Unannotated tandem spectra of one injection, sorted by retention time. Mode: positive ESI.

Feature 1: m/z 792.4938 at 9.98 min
strong (>30%): 158.964 184.072 226.951 588.533
medium (5-30%): 185.077 589.530
weak (<5%): 158.919 216.922

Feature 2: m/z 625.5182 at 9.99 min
strong (>30%): 625.519
medium (5-30%): 216.924 226.951 492.274 540.014 622.034 623.027
weak (<5%): 95.084 135.007 227.956 248.980 269.250 283.256 289.944 311.297 393.961 457.989 476.003 477.978 558.043 621.873 621.939

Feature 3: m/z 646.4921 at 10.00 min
strong (>30%): 588.529 589.529
medium (5-30%): 120.959 176.043 361.257 363.293 576.519 585.475 588.425 589.474 590.559 607.495 644.537
weak (<5%): 333.200 381.897 643.503

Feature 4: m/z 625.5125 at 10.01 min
strong (>30%): 226.950 622.030 625.510
medium (5-30%): 158.962 216.921 218.923 269.233 283.264 297.285 311.960 329.962 471.268 492.270 494.277 540.003 559.027 621.898 621.952 622.967 623.026 623.319 623.466

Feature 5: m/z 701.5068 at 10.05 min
strong (>30%): 184.071 226.947 419.259 701.509
medium (5-30%): 158.956 162.048 175.019 333.225 362.926 420.231 494.279 495.284 630.539 633.476 634.441 640.529 640.567 641.568 645.441 698.552 699.559 699.626

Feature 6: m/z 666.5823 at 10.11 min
strong (>30%): 311.293 666.579
medium (5-30%): 158.963 200.952 226.948 260.946 270.968 312.301 323.191 325.216
weak (<5%): 107.952 132.984 161.143 190.042 227.030 243.942 270.945 313.258 385.008 495.277 601.418 607.396

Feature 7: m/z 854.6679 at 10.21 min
strong (>30%): 854.669
medium (5-30%): 149.132 158.964 216.920 218.921 270.980 542.500 788.522
weak (<5%): 170.033 200.953 206.909 226.956 244.981 309.995 406.262 469.296 575.502 577.513 590.544 591.507 787.641 851.645

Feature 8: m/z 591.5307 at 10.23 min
strong (>30%): 591.532
medium (5-30%): 134.990 152.094 158.948 190.919 216.921 221.025 588.482 588.527 589.292 589.433 589.510

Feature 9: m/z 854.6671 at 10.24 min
strong (>30%): 854.663
medium (5-30%): 226.951 660.573 719.528
weak (<5%): 134.997 146.979 150.102 187.107 216.921 218.919 243.952 270.978 301.208 312.041 336.916 590.531 650.953 666.492 720.567 783.530 789.497 852.674

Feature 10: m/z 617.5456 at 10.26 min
strong (>30%): 617.544
medium (5-30%): 158.956 216.925 218.921 226.941 270.976 343.212 355.135 359.259 393.978 411.001 478.944 492.269 493.273 494.287 539.988 614.347 614.476 614.541 615.450 615.522
weak (<5%): 415.938

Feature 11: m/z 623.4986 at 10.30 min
strong (>30%): 158.961 216.919 226.955 343.260 344.268 477.991 540.009 558.013 621.946
medium (5-30%): 134.993 218.904 269.939 329.955 331.952 349.969 393.975 415.975 475.991 540.998 559.014 621.423 621.885

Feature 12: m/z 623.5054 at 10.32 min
strong (>30%): 158.963 216.920 218.915 226.947 343.259 344.260 477.991 539.975 558.005
medium (5-30%): 134.994 203.021 226.919 279.231 283.262 309.965 393.962 413.977 455.988 475.989 494.288 539.921 621.873

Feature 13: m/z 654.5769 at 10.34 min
strong (>30%): 654.580
medium (5-30%): 132.987 134.947 135.003 158.959 176.069 190.044 200.981 216.921 226.952 244.977 254.984 270.979 297.272 312.041 315.027 588.477 597.488 651.415

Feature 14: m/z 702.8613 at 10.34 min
strong (>30%): 158.962 184.076 226.951
medium (5-30%): 135.003 200.938 270.972 294.952 362.921 495.293 498.902
weak (<5%): 104.082 227.955 228.957 247.086 301.004 700.572

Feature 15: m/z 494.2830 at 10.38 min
strong (>30%): 492.270 494.283
medium (5-30%): 435.256 492.184
weak (<5%): 129.980 158.950 176.061 287.161 471.307

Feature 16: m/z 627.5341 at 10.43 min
strong (>30%): 226.952 492.274 494.286 627.535
medium (5-30%): 135.003 158.964 216.921 218.919 270.983 354.060 492.233 493.275 494.206
weak (<5%): 116.990 121.105 149.016 200.951 216.108 299.006 311.296 495.301 569.464

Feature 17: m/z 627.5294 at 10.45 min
strong (>30%): 492.269 494.281 627.533
medium (5-30%): 134.992 135.004 158.962 200.960 216.924 218.921 226.939 226.953 297.265 493.271 494.201 495.252 495.286
weak (<5%): 101.056 162.009 217.003 270.980 283.272 352.888

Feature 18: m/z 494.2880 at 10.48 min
strong (>30%): 492.270 494.286
medium (5-30%): 135.004 176.071 218.922 437.214 437.265
weak (<5%): 158.960 176.044 361.134

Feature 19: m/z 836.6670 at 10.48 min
strong (>30%): 226.951 836.656
medium (5-30%): 135.003 158.957 216.917 270.979 294.941 362.929 430.922 431.920 493.269 494.281 495.290 630.262 700.602 704.573 704.622
weak (<5%): 289.907 352.895 492.262 565.490 652.593

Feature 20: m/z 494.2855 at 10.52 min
strong (>30%): 492.270 494.284
medium (5-30%): 135.003 158.970 176.072
weak (<5%): 230.947 491.308

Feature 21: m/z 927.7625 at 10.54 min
strong (>30%): 927.761
medium (5-30%): 146.983 149.022 216.915 226.953 244.982 315.013 351.213 351.248 352.259 645.519 646.530 671.529 672.504 678.610 725.554 804.423 862.652 923.780 925.758
weak (<5%): 368.163 629.452

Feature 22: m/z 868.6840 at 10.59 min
strong (>30%): 868.679
medium (5-30%): 226.949 270.979 321.237 804.479 810.578
weak (<5%): 158.960 177.048 184.068 216.926 218.920 226.905 245.223 319.226 366.897 404.996 474.966 524.209 615.494 730.625 805.484 866.690

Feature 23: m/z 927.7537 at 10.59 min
strong (>30%): 927.751
medium (5-30%): 135.000 216.932 226.954 270.977 314.995 351.234 352.253 645.508 646.513 671.532 804.478 863.683 869.699 923.767 924.694 925.673 925.771
weak (<5%): 158.968 244.981 494.286 868.692

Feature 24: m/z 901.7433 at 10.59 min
strong (>30%): 836.663 898.764 901.744
medium (5-30%): 135.000 146.972 158.965 216.918 226.946 294.931 351.249 352.216 492.252 492.269 493.278 494.286 837.598 837.659 897.770 898.665 899.662 899.713 899.764

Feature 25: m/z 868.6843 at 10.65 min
strong (>30%): 868.682
medium (5-30%): 158.962 226.939 668.595 804.490
weak (<5%): 134.996 146.990 158.995 218.922 270.978 321.244 461.203 551.496 562.228 613.480 615.422 615.500 616.483 616.540 669.579 706.591 810.607

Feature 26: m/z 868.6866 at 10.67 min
strong (>30%): 868.683
medium (5-30%): 158.964 226.952 668.589
weak (<5%): 135.001 149.021 189.131 206.904 218.928 319.189 321.239 367.341 524.269 573.493 615.492 616.493 628.566 669.594 670.608 804.484 805.462 810.576

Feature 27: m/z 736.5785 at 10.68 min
strong (>30%): 668.596 669.597
medium (5-30%): 670.597

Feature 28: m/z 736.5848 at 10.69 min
strong (>30%): 668.597 669.598
medium (5-30%): 668.455 670.604

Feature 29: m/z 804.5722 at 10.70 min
strong (>30%): 668.595 669.594
medium (5-30%): 670.604
weak (<5%): 146.984 524.239

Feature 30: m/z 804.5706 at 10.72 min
strong (>30%): 668.600 669.599
medium (5-30%): 670.591
weak (<5%): 669.484

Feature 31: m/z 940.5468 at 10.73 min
strong (>30%): 158.964 226.952
medium (5-30%): 294.937 668.599 669.603 868.686 869.691 870.698
weak (<5%): 227.959 615.502 804.491 805.492 868.589 869.541 871.716 872.759

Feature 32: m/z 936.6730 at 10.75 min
strong (>30%): 226.951 868.688 869.685
medium (5-30%): 158.965 294.942 668.567 668.599 669.599 804.484 868.506 869.598 870.707 871.730
weak (<5%): 294.922 868.459 869.543 870.613 872.737

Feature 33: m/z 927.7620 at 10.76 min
strong (>30%): 351.246 927.759
medium (5-30%): 158.960 213.011 216.917 218.908 226.955 270.967 315.006 645.515 668.513 668.575 671.527 672.519 725.562 868.627 868.692 923.735
weak (<5%): 671.575 869.697 924.816 925.764

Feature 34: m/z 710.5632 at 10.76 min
strong (>30%): 642.576 643.583
medium (5-30%): 643.505 644.552 644.591
weak (<5%): 123.116 226.948 283.204 345.233 494.277 667.547 708.644

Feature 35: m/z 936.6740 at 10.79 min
strong (>30%): 226.951 868.683 869.692
medium (5-30%): 104.993 158.962 294.935 668.597 805.485 870.683 871.629 871.747
weak (<5%): 158.933 175.027 216.908 406.942 472.301 669.573 703.646 868.448 868.500 872.766 934.766

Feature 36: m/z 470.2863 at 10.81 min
strong (>30%): 470.286
medium (5-30%): 216.991 238.914 397.290 454.280 455.292

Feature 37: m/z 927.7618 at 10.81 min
strong (>30%): 351.243 927.771
medium (5-30%): 158.958 216.914 226.950 233.075 254.998 270.972 352.259 383.083 444.231 645.496 666.436 668.599 669.591 671.522 868.646 872.718 923.635 924.683 924.777 925.827

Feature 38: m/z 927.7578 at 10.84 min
strong (>30%): 927.756
medium (5-30%): 135.003 158.929 216.922 226.947 259.100 270.978 321.216 323.218 351.250 352.252 645.481 671.519 672.451 868.693 923.757 924.773 925.732
weak (<5%): 321.242 578.531 645.446 924.701

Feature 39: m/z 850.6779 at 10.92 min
strong (>30%): 850.677
medium (5-30%): 146.983 226.944
weak (<5%): 135.005 158.932 158.963 167.047 181.014 265.267 313.140 314.996 326.020 428.929 577.328 597.485 688.607 714.629 718.623 780.552 784.588

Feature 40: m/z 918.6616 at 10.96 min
strong (>30%): 850.667 851.674
medium (5-30%): 226.949 852.672 915.799 916.662
weak (<5%): 135.000 158.959 216.923 310.913 314.996 466.309 505.295 614.239 850.478 851.540 852.484 853.697 872.585 915.175 915.419 915.752

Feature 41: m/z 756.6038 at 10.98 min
strong (>30%): 688.617 689.618 692.617
medium (5-30%): 111.098 146.982 148.981 158.965 184.071 226.956 258.788 283.000 317.215 318.991 348.980 392.297 492.264 619.501 619.537 686.576 687.563 689.460 690.618

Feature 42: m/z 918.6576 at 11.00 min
strong (>30%): 850.671 851.664
medium (5-30%): 158.962 226.950 850.560 851.530 852.599 852.693
weak (<5%): 216.932 226.916 496.104 656.585 853.694 872.606 872.701 874.633 915.748 916.642

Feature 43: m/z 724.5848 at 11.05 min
strong (>30%): 656.594 657.602
medium (5-30%): 658.590 685.435
weak (<5%): 656.402 656.456 666.495 685.394

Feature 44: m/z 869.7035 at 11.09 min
strong (>30%): 869.715
medium (5-30%): 158.970 226.912 226.943 294.939 319.197 319.223 321.238 322.241 337.288 392.892 551.510 594.493 613.471 614.491 615.458 615.495 616.484 631.605 804.450 804.491 805.463

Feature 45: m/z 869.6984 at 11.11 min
strong (>30%): 98.101 158.962 226.954 319.223 321.240 613.488 614.492 615.425 615.513 804.464 805.510
medium (5-30%): 97.102 158.987 270.967 293.196 319.134 320.234 551.461 551.502 613.071 613.445 616.496

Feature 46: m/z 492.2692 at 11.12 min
strong (>30%): 492.267
medium (5-30%): 135.003 176.059 221.924 357.176
weak (<5%): 218.049 218.926 490.245

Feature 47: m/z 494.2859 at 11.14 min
strong (>30%): 492.271 494.281
medium (5-30%): 158.959 176.065
weak (<5%): 221.035

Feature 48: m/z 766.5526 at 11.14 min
strong (>30%): 226.951 492.257 630.583 631.577
medium (5-30%): 135.011 146.977 156.994 216.927 270.977 329.242 362.875 362.923 430.916 493.249 493.284 494.283 495.299 630.457 631.493 632.591 763.166 764.181

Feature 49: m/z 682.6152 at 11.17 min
strong (>30%): 682.616
medium (5-30%): 134.994 158.961 162.044 175.155 270.982 317.171 317.209 492.276 611.445 611.509 612.498
weak (<5%): 544.264

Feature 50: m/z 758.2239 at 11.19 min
strong (>30%): 167.054 184.072 225.043 239.094 299.060 300.059 355.071 359.026 415.035
medium (5-30%): 149.044 221.084 240.095 281.049 301.058 344.979 358.966 360.034 416.036 417.039 429.093 430.092 503.117

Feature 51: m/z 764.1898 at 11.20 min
strong (>30%): 167.052 184.074 226.953 270.975 299.064 492.260 494.286 630.575 764.179
medium (5-30%): 135.003 239.094 240.093 300.052 301.052 302.064 361.026 492.134 493.285 494.245 628.249 631.550 631.593

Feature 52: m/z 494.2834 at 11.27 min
strong (>30%): 492.270 494.284
medium (5-30%): 492.175
weak (<5%): 102.127 184.068 205.022 209.073 211.113 420.969 492.093

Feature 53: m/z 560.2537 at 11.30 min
strong (>30%): 492.269 493.269 494.278
medium (5-30%): 134.024 134.951 135.003 226.926 270.966 492.137 493.229 494.222 495.288

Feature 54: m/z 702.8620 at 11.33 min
strong (>30%): 226.950
medium (5-30%): 158.963 184.074 227.957
weak (<5%): 362.918 430.906 495.297

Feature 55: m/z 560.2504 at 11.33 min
strong (>30%): 492.267 494.284
medium (5-30%): 134.971 135.004 158.964 183.067 200.948 218.913 355.106 356.064 492.167 493.204 493.258 494.200 495.253 495.288

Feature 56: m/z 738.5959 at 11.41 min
strong (>30%): 670.611 671.622
medium (5-30%): 134.995 670.460 671.490 672.607
weak (<5%): 226.946 672.544

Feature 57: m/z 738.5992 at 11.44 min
strong (>30%): 670.610 671.614
medium (5-30%): 672.614

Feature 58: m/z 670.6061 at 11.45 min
strong (>30%): 670.606
weak (<5%): 311.287

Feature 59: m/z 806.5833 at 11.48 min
strong (>30%): 670.607 671.610
medium (5-30%): 672.610
weak (<5%): 146.981

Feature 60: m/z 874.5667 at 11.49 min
strong (>30%): 158.962 226.949 670.606
medium (5-30%): 319.220 671.586 672.615
weak (<5%): 146.978 227.960 627.537 670.495 671.499 808.587 810.609 871.742 872.695 872.739

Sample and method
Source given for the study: animalia
MS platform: maXis
Preparation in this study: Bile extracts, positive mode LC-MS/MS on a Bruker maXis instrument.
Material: bile
Method: positive mode LC-MS/MS, maXis
Dataset: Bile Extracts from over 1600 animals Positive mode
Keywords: Bile Acids, Animals, Bile Salts
